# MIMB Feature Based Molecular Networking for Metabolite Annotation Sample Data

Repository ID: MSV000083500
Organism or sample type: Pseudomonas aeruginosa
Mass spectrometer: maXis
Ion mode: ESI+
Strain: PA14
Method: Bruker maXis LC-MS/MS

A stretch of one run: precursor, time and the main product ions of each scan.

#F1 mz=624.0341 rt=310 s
# m/e  RA
540.0073  12.08
622.0294  100.00

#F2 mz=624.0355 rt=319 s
# m/e  RA
477.9888  4.60
540.0065  11.30
622.0292  100.00

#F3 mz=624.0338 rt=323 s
# m/e  RA
477.9895  4.44
540.0055  11.78
622.0285  100.00

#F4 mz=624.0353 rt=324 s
# m/e  RA
540.0062  10.80
622.0286  100.00

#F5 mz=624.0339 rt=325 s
# m/e  RA
477.9904  4.17
540.0063  10.72
622.0290  100.00

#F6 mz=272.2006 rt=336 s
# m/e  RA
159.0683  75.24
160.0726  8.48
168.0805  3.43
172.0756  34.86
173.0811  6.35
184.0756  25.32
185.0822  10.43
186.0900  5.56
270.1851  11.63
272.2005  100.00

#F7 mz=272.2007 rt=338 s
# m/e  RA
159.0683  91.85
160.0726  10.86
168.0805  10.50
172.0755  46.92
173.0812  8.47
184.0755  84.62
185.0822  31.64
186.0896  11.21
198.0907  4.97
270.1848  35.89
272.2006  100.00

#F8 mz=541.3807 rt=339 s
# m/e  RA
269.2094  4.16
270.1854  100.00
271.1884  22.51
272.2001  72.75
273.2048  18.57
298.1116  4.37
408.0567  4.01
414.1060  4.30

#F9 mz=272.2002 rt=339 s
# m/e  RA
159.0679  100.00
160.0726  13.37
168.0806  10.91
172.0755  46.88
173.0810  9.69
184.0753  83.50
185.0820  32.10
186.0892  13.79
198.0915  6.50
270.1844  36.84
272.2002  95.17

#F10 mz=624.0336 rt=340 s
# m/e  RA
477.9893  4.01
540.0065  10.51
622.0290  100.00

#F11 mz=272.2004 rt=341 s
# m/e  RA
159.0681  100.00
160.0734  11.60
168.0813  8.14
172.0754  48.78
173.0820  9.47
184.0752  68.41
185.0823  25.78
186.0899  10.46
198.0907  4.82
270.1854  30.03
272.2006  98.68

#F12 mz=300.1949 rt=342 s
# m/e  RA
69.0707  5.54
83.0221  6.02
103.0762  6.38
112.0729  5.54
160.0883  7.82
162.0824  6.86
179.0018  5.90
179.1451  5.78
179.9656  5.90
181.0147  6.02
195.9712  9.99
199.0890  7.58
222.9111  6.50
236.9026  5.90
255.2443  6.98
259.1272  6.62
261.0836  11.43
280.1195  6.38
281.2036  5.78
283.0545  5.65
297.1951  8.54
300.1970  100.00

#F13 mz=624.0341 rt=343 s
# m/e  RA
477.9891  4.23
540.0070  11.29
622.0286  100.00

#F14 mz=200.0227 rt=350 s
# m/e  RA
70.9598  14.42
71.9617  5.58
72.9376  24.28
98.9769  100.00
99.9800  5.45
101.9477  13.50
106.9642  6.88
116.9872  5.19
119.9808  5.45
122.9501  19.60
131.9755  9.61
132.9975  5.84
142.9479  7.01
145.0514  6.49
156.0858  10.26
160.0603  6.10
168.0706  7.79
169.0735  10.00
170.0779  8.05
172.0812  6.23
179.0615  13.24
197.0673  11.30

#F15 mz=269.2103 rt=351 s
# m/e  RA
98.9848  6.91
130.0642  4.13
159.0681  100.00
160.0720  9.33
168.0792  5.78
172.0754  49.73
173.0823  13.10
175.0624  4.51
184.0751  59.03
185.0832  23.23
186.0900  12.82

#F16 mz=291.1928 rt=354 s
# m/e  RA
102.9277  4.95
117.9995  7.62
130.0656  5.74
131.0003  5.82
144.0443  6.29
152.9464  5.19
158.0594  19.42
159.0686  100.00
160.0763  6.68
172.0740  14.54
175.0640  31.76
184.0756  17.61
186.0896  13.05
187.0955  4.56
188.0766  5.98
196.0736  5.50
205.0800  5.66
210.0916  22.25
212.1041  9.44
224.1084  5.43
288.1965  29.25
289.2010  14.70

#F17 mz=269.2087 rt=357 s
# m/e  RA
84.9988  4.66
97.0638  6.12
98.9860  4.79
128.0506  4.52
131.0080  5.91
158.0609  11.19
159.0679  100.00
160.0734  20.43
161.0768  7.16
168.0808  16.26
172.0760  44.82
173.0788  6.05
175.0591  5.07
184.0760  97.27
185.0827  28.56
186.0900  20.23
189.0807  5.21
198.0909  8.54
202.0861  5.00

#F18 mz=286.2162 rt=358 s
# m/e  RA
120.0466  4.84
158.0591  7.82
159.0680  100.00
159.0920  4.66
160.0737  11.29
168.0808  14.10
169.0844  6.69
172.0749  59.18
173.0822  18.87
175.0631  27.59
183.0648  5.02
184.0752  85.89
185.0821  44.26
186.0550  10.87
186.0907  27.59
187.0930  7.95
188.0704  7.35
198.0921  9.68
199.1021  7.65
202.0800  4.72
284.2011  62.79
286.2164  97.17

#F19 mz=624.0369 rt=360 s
# m/e  RA
477.9902  4.67
540.0063  11.34
622.0291  100.00

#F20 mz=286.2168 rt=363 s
# m/e  RA
159.0676  70.61
160.0733  5.80
168.0817  10.38
172.0753  29.76
173.0827  5.34
175.0643  12.56
184.0756  100.00
185.0822  44.24
186.0564  4.34
186.0911  12.78
198.0916  9.92
199.0983  6.56
284.2010  52.69
286.2166  64.21

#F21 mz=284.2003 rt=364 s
# m/e  RA
67.0615  5.02
80.9481  4.96
93.0616  6.69
127.0790  4.50
147.0661  4.89
159.0685  49.22
160.0695  5.53
160.0848  7.40
168.0815  22.40
170.0646  5.34
172.0750  37.06
173.0801  14.87
175.0631  34.50
184.0756  100.00
185.0826  50.68
186.0558  8.04
186.0902  24.00
188.0702  10.49
198.0899  10.81
199.0945  7.85
281.2921  6.63
284.1999  71.83

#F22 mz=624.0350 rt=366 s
# m/e  RA
477.9891  4.66
540.0068  10.69
558.0153  4.34
622.0294  100.00

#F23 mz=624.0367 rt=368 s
# m/e  RA
477.9912  4.28
540.0070  12.13
558.0168  4.10
622.0296  100.00

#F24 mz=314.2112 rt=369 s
# m/e  RA
132.0452  9.38
144.0450  9.05
145.0531  9.38
146.0613  8.33
156.0832  9.14
158.0615  22.07
159.0667  33.47
160.0762  10.82
162.0540  21.83
172.0753  24.79
174.0539  9.29
175.0633  11.68
183.0688  18.96
184.0753  91.21
185.0806  24.89
186.0551  14.75
198.0914  87.94
199.0960  11.35
202.0856  6.85
212.1068  9.53
240.1374  8.52
314.2117  100.00

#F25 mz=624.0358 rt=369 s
# m/e  RA
540.0067  10.73
558.0179  4.02
622.0295  100.00

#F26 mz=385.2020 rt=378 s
# m/e  RA
83.0880  8.34
85.1032  5.46
101.0026  6.28
107.0832  8.54
153.1302  5.05
176.8997  5.36
181.0212  8.54
209.0264  6.28
219.1756  6.49
244.9126  5.56
279.0430  5.15
287.1459  5.87
319.1984  9.47
320.0488  5.56
320.2022  12.26
323.1926  7.00
324.3262  100.00
325.3324  23.38
337.2017  10.40
338.2119  6.49
340.2456  5.15
343.2246  6.18

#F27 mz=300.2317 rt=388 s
# m/e  RA
159.0681  60.16
160.0723  7.46
168.0809  7.59
172.0753  34.30
173.0812  7.42
184.0752  68.41
185.0823  35.57
186.0898  12.60
198.0909  7.07
298.2158  60.55
300.2316  100.00

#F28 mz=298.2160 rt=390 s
# m/e  RA
158.0596  3.93
159.0688  67.92
160.0748  5.89
168.0819  13.29
172.0750  53.12
173.0806  10.14
184.0755  94.63
185.0820  55.81
186.0893  12.94
198.0918  11.56
298.2159  100.00

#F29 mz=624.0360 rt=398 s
# m/e  RA
477.9897  4.29
540.0078  10.03
622.0297  100.00

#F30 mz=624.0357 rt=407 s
# m/e  RA
540.0070  10.61
622.0289  100.00

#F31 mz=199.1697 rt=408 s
# m/e  RA
69.0707  4.60
70.9597  7.31
72.9390  15.98
81.0430  4.87
81.9610  5.78
84.9597  5.23
98.0623  4.78
98.9754  100.00
99.9799  4.33
111.9862  4.06
122.9468  7.85
127.0574  4.69
139.1179  5.78
145.0873  5.41
146.0785  4.78
158.9707  4.60
160.0772  7.22
168.0665  6.41
169.0766  14.89
170.0838  4.42
171.0564  5.05

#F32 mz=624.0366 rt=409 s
# m/e  RA
477.9897  4.51
540.0056  10.93
622.0286  100.00

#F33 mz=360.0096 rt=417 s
# m/e  RA
80.9508  46.26
90.9771  53.06
91.0577  75.48
119.0859  35.38
135.0022  32.66
147.1178  38.09
153.1269  59.84
158.9647  32.66
185.1236  42.18
192.0200  35.38
223.1131  33.33
245.0529  38.09
268.2977  100.00
270.2404  34.68
271.0923  40.13
271.1466  39.46
277.0977  34.68
278.9559  38.09
295.2264  34.68
303.0107  39.46
356.1755  32.66
357.2484  65.32

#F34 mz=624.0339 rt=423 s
# m/e  RA
477.9899  5.12
540.0058  10.60
558.0172  4.34
622.0290  100.00

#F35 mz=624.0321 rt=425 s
# m/e  RA
477.9908  4.14
540.0057  11.02
558.0147  4.05
622.0293  100.00

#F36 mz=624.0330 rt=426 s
# m/e  RA
477.9915  4.50
540.0060  10.64
622.0289  100.00

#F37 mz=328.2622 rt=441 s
# m/e  RA
95.0600  4.13
120.0051  3.70
151.0951  5.07
152.0779  5.14
159.0694  23.79
160.0695  10.64
172.0756  30.00
173.0834  7.95
174.0883  5.26
184.0756  32.06
185.0822  24.61
186.0923  7.57
198.0917  5.70
326.2477  91.75
326.3791  8.45
328.2638  100.00

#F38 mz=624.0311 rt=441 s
# m/e  RA
540.0074  10.94
622.0292  100.00

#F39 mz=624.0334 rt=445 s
# m/e  RA
477.9897  5.32
540.0057  10.94
622.0292  100.00

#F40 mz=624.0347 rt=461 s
# m/e  RA
540.0055  11.07
622.0290  100.00

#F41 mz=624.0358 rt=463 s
# m/e  RA
477.9901  4.70
540.0068  11.77
622.0298  100.00

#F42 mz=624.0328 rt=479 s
# m/e  RA
477.9903  5.15
540.0059  12.82
622.0288  100.00

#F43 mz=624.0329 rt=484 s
# m/e  RA
540.0056  11.35
622.0284  100.00

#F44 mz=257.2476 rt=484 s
# m/e  RA
146.0614  17.27
147.0674  30.71
175.0630  100.00
176.0658  9.56
186.0529  11.00
188.0700  16.15
189.0773  5.41

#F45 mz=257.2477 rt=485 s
# m/e  RA
98.9752  14.34
146.0600  15.19
147.0697  21.45
175.0622  100.00
176.0672  13.43
186.0539  9.48
188.0708  21.92
189.0777  11.36

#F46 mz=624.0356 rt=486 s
# m/e  RA
477.9893  4.46
540.0068  10.35
558.0178  4.33
622.0286  100.00

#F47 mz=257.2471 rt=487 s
# m/e  RA
98.9744  4.00
146.0611  13.79
147.0679  23.17
158.0573  4.04
159.0785  4.41
175.0623  100.00
176.0662  11.19
186.0548  9.34
188.0702  10.68
189.0738  4.04

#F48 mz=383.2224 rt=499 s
# m/e  RA
95.0890  30.87
117.0674  30.25
123.0143  28.40
123.0525  38.28
134.9842  42.62
139.0398  29.65
159.0670  73.49
172.0754  100.00
173.0769  65.44
174.0135  29.65
182.9900  30.87
186.0120  31.50
198.9513  31.50
205.0619  32.72
214.1236  78.43
270.1883  30.87
275.0755  29.65
295.1967  29.03
304.2151  37.66
304.7868  33.96
324.3273  82.74
365.2683  30.25

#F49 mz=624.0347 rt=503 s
# m/e  RA
477.9887  4.35
540.0062  12.08
622.0291  100.00

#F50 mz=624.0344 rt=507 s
# m/e  RA
477.9894  4.04
540.0075  13.62
622.0283  100.00

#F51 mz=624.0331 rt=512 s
# m/e  RA
477.9900  4.65
540.0062  11.38
622.0286  100.00

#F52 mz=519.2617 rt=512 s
# m/e  RA
107.0489  5.90
135.0011  11.47
141.1286  5.26
150.9812  5.26
185.1157  5.05
202.1598  5.79
240.1222  5.79
251.0485  11.37
253.0555  5.58
268.0142  5.16
268.2100  6.42
296.1091  6.00
301.2104  6.21
307.1082  7.16
323.1064  4.95
326.8813  4.95
329.1451  6.11
374.0038  5.58
517.3632  11.37
517.3969  4.95
517.4468  9.05
519.2609  100.00

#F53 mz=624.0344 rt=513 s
# m/e  RA
477.9915  4.56
540.0074  10.19
622.0293  100.00

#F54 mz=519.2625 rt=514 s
# m/e  RA
107.0474  3.69
137.1308  4.59
163.0620  3.61
171.1082  4.35
250.9587  4.67
251.0524  5.00
264.9273  5.00
284.2638  4.18
290.9007  3.61
292.0378  4.18
305.2103  3.61
307.1149  5.82
311.9553  3.77
328.8857  3.61
360.9155  3.69
363.1808  6.88
389.3198  3.61
457.1993  3.36
464.3012  7.38
479.2765  5.65
517.4326  4.75
519.2645  100.00

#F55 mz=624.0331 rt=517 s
# m/e  RA
477.9889  4.75
540.0072  10.91
558.0159  4.41
622.0289  100.00

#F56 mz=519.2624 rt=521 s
# m/e  RA
69.0720  5.09
93.0719  2.93
97.0999  3.20
118.9538  4.81
137.0993  3.34
148.0379  3.00
155.0670  3.00
167.1055  3.34
173.0183  3.20
198.0863  3.20
209.0790  3.00
215.1365  3.00
244.8978  3.62
251.0443  7.81
306.0003  3.07
332.9722  2.93
354.1764  3.20
365.0994  3.41
420.2511  3.56
515.3625  3.14
517.2265  3.07
519.2591  100.00

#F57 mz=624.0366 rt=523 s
# m/e  RA
477.9875  4.11
540.0062  12.05
622.0290  100.00

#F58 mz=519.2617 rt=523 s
# m/e  RA
124.0503  4.92
135.0027  11.77
137.1310  5.24
156.0799  5.24
213.0171  5.67
233.1209  5.88
234.9875  5.35
256.0398  5.99
264.0160  5.13
265.1454  4.60
282.0567  5.35
292.8350  4.60
307.1109  6.95
317.1434  5.24
324.9711  5.45
338.0879  5.45
341.1225  5.56
354.0727  5.88
457.3202  4.92
515.3950  5.24
517.2303  9.84
519.2590  100.00

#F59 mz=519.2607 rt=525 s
# m/e  RA
95.0858  6.25
126.0659  6.48
133.0813  6.14
153.0540  6.37
174.0092  5.00
224.1160  5.23
231.0199  5.45
249.0843  5.11
263.9773  5.11
272.9255  5.45
305.0148  5.11
307.1079  11.71
340.8725  5.34
341.2971  5.00
363.1738  8.75
399.1223  5.34
416.9236  5.34
424.4604  5.91
469.1490  5.45
515.3835  5.45
517.3796  5.23
519.2644  100.00

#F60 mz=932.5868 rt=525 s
# m/e  RA
162.0886  4.63
184.0575  5.89
195.0026  81.01
196.0073  4.82
332.0789  5.00
356.0717  100.00
357.0737  11.66
358.0774  7.10
468.3857  4.18
577.5244  6.52
578.5325  4.44
599.4949  6.40
603.5482  6.72
771.5112  10.52
772.5205  9.38

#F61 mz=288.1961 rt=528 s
# m/e  RA
77.0416  5.16
91.9861  5.54
97.0702  5.99
107.0635  6.81
119.0722  4.34
124.0853  4.12
125.0974  4.12
146.0606  15.72
147.0668  17.37
174.0540  15.65
175.0639  80.86
176.0672  19.46
186.0542  55.32
187.0607  15.56
188.0689  37.57
189.0770  6.59
214.0857  6.44
218.0766  4.12
230.0988  5.09
230.1190  6.06
286.1822  42.14
288.1940  100.00

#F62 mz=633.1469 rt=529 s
# m/e  RA
135.0045  4.97
159.0781  6.49
207.0347  9.55
208.0329  8.17
223.0653  12.15
223.0881  5.19
224.0635  11.77
266.9998  11.08
268.9958  9.32
282.0534  9.78
286.0102  8.02
291.2285  6.41
343.0160  7.64
344.0190  6.57
356.0692  21.17
357.0710  31.40
358.0686  5.96
359.0624  5.42
372.0988  5.35
497.2776  6.11
519.2640  7.56
633.1512  100.00

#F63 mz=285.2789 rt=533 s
# m/e  RA
88.0785  6.54
95.0844  5.87
103.0555  4.93
109.1045  6.92
124.0956  7.67
127.1111  5.30
132.0425  6.63
134.0983  5.11
146.0607  17.61
147.0655  8.71
159.0693  5.11
172.0757  5.21
174.0512  11.46
175.0625  81.15
176.0683  17.90
177.0741  7.57
184.0743  7.29
186.0547  100.00
187.0583  12.98
188.0711  27.93
189.0811  10.23
214.0891  7.29
